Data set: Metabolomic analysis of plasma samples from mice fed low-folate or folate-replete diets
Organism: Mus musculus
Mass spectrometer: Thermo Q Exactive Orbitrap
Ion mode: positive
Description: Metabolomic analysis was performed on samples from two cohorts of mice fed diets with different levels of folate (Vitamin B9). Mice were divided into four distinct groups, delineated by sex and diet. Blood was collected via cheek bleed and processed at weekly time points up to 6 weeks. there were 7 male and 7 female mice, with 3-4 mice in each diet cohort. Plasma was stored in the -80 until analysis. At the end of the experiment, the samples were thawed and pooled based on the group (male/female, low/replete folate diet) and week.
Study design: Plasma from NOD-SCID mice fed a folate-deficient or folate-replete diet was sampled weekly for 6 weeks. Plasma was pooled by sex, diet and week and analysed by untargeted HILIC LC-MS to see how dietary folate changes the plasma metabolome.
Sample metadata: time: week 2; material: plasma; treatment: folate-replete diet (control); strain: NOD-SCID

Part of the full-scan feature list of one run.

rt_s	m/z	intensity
731	556.137	1.7e5
731	173.154	1.4e5
731	123.964	1.1e5
732	175.144	6.8e5
733	798.783	3.7e5
733	735.571	2.9e5
733	731.605	2.5e5
733	123.040	2.4e5
733	147.076	1.2e5
734	797.584	2.6e5
734	822.039	1.8e5
735	164.920	3.1e5
735	87.399	3.0e5
738	703.573	8.9e5
738	142.939	5.7e5
738	262.888	4.0e5
739	176.961	3.2e5
739	194.118	2.3e5
739	800.613	1.6e5
740	168.069	2.4e5
740	836.545	2.1e5
740	220.916	1.9e5
740	252.977	1.8e5
741	789.616	7.0e5
741	137.983	3.3e5
742	811.664	3.2e5
742	133.028	2.5e5
742	248.021	2.4e5
742	290.072	1.8e5
742	838.558	1.7e5
744	864.577	2.8e5
744	822.220	2.4e5
744	369.351	2.2e5
745	210.061	7.7e5
745	762.589	6.5e5
745	734.568	4.3e5
745	673.229	4.0e5
745	212.087	3.9e5
745	212.105	2.9e5
745	627.533	1.9e5
745	215.094	1.6e5
745	212.014	1.5e5
745	888.572	1.2e5
745	144.066	1.1e5
746	813.682	7.7e5
746	147.076	1.4e5
746	186.124	1.1e5
747	813.619	5.1e5
747	213.094	2.6e5
747	312.971	1.6e5
747	100.076	1.1e5
748	836.607	3.7e5
748	87.399	3.3e5
748	84.284	2.5e5
748	772.583	2.3e5
748	84.508	2.1e5
748	617.179	1.9e5
748	202.180	1.7e5
748	87.511	1.6e5
748	90.066	1.1e5
749	735.696	2.4e5
749	230.990	2.3e5
749	790.620	2.1e5
749	755.049	2.1e5
749	803.289	1.8e5
749	798.869	1.6e5
751	256.030	4.7e5
751	297.056	3.5e5
751	832.582	1.8e5
751	274.041	1.5e5
751	257.149	1.3e5
752	236.998	5.4e5
752	270.156	2.9e5
752	407.030	1.4e5
753	221.149	1.9e5
753	128.107	1.5e5
753	674.231	1.5e5
753	123.964	1.4e5
754	175.144	1.4e5
755	344.184	3.8e5
755	402.226	2.6e5
755	365.207	1.7e5
755	213.121	1.4e5
756	165.088	4.0e5
756	755.660	3.7e5
756	155.079	3.1e5
756	212.105	2.2e5
756	155.107	2.1e5
756	168.138	1.8e5
756	161.079	1.7e5
758	152.047	2.1e5
758	147.076	1.2e5
759	156.077	8.0e5
759	70.065	4.2e5
759	177.061	1.9e5
759	145.985	1.5e5
759	780.550	1.5e5
759	186.124	1.2e5
760	212.091	5.7e5
761	803.290	1.5e5
